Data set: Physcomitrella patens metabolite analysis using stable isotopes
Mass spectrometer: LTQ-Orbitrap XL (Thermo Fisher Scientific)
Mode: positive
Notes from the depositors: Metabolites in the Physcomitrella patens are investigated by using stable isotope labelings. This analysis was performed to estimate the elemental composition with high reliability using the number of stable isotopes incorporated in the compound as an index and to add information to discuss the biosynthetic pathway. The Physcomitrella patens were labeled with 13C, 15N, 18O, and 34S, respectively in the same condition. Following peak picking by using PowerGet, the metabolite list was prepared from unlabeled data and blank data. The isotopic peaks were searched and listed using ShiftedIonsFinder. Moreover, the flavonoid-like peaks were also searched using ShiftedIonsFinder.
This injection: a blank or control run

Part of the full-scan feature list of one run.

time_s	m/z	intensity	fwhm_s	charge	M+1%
3364	1086.325	1.2e4	218	1	92
3364	849.571	1.0e4	45	-	-
3364	1089.324	6.1e3	129	1	49
3364	746.419	3.1e3	114	-	-
3367	1105.669	2.6e4	53	1	58
3367	952.303	2.5e4	75	1	86
3367	1437.830	1.6e4	39	1	79
3367	1430.916	1.2e4	47	1	77
3367	1161.344	1.2e4	221	1	91
3367	798.610	9.8e3	32	1	49
3367	832.296	9.4e3	147	1	66
3367	1249.379	8.8e3	251	1	81
3367	954.496	6.8e3	218	-	-
3367	716.568	6.3e3	159	1	30
3367	1015.303	6.2e3	209	-	-
3367	933.289	4.8e3	245	1	66
3367	1065.637	4.0e3	218	1	88
3367	596.562	4.0e3	32	-	-
3367	1082.616	3.9e3	36	-	-
3367	850.284	3.6e3	141	-	-
3367	803.565	3.4e3	41	-	-
3367	864.240	3.4e3	18	-	-
3367	688.574	3.2e3	51	-	-
3367	851.281	3.2e3	45	1	84
3367	1385.400	3.1e3	171	-	-
3367	1368.385	3.0e3	50	-	-
3373	929.266	8.6e3	126	-	-
3373	415.043	5.3e3	62	-	-
3373	740.553	3.8e3	18	-	-
3376	917.837	9.9e3	248	-	-
3376	846.312	6.6e3	126	-	-
3376	197.710	3.8e3	14	-	-
3376	835.723	3.5e3	123	-	-
3376	848.735	3.4e3	47	-	-
3376	578.807	3.1e3	20	-	-
3376	858.631	3.1e3	32	-	-
3379	646.204	7.8e3	20	-	-
3381	297.083	2.5e4	17	-	-
3381	633.151	2.0e4	17	1	40
3381	355.071	1.7e4	17	1	25
3381	241.075	1.1e4	17	-	-
3381	224.064	5.3e3	17	-	-
3381	629.215	4.4e3	14	-	-
3381	298.083	4.1e3	17	-	-
3381	281.052	3.2e3	17	-	-
3384	389.112	1.0e4	17	-	-
3384	429.089	6.6e3	17	-	-
3384	696.527	5.3e3	20	-	-
3384	628.161	4.2e3	14	-	-
3384	807.461	3.4e3	218	-	-
3387	498.452	3.7e3	53	-	-
3390	763.519	2.4e4	41	-	-
3390	721.508	1.6e4	27	1	41
3390	774.535	7.4e3	32	1	43
3390	780.570	5.7e3	24	-	-
3390	710.519	4.0e3	39	-	-
3390	652.501	3.5e3	18	-	-
3390	963.683	3.3e3	36	-	-
3399	916.834	1.5e4	248	-	-
3399	1049.676	4.1e3	24	-	-
3399	1235.766	3.4e3	47	1	99
3402	907.774	1.6e4	186	1	59
3402	696.504	1.0e4	44	-	-
3402	271.188	3.4e3	27	-	-
3405	902.395	1.3e4	17	-	-
3405	882.761	5.9e3	141	-	-
3405	385.379	5.1e3	9	-	-
3405	998.700	3.5e3	15	-	-
3408	764.539	3.0e4	30	1	47
3408	750.523	2.3e4	41	-	-
3408	716.231	1.9e4	9	1	61
3411	151.035	3.1e4	7	-	-
3411	226.012	2.6e4	7	-	-
3411	188.979	2.4e4	7	-	-
3411	462.328	1.7e4	16	-	-
3411	663.455	1.6e4	52	-	-
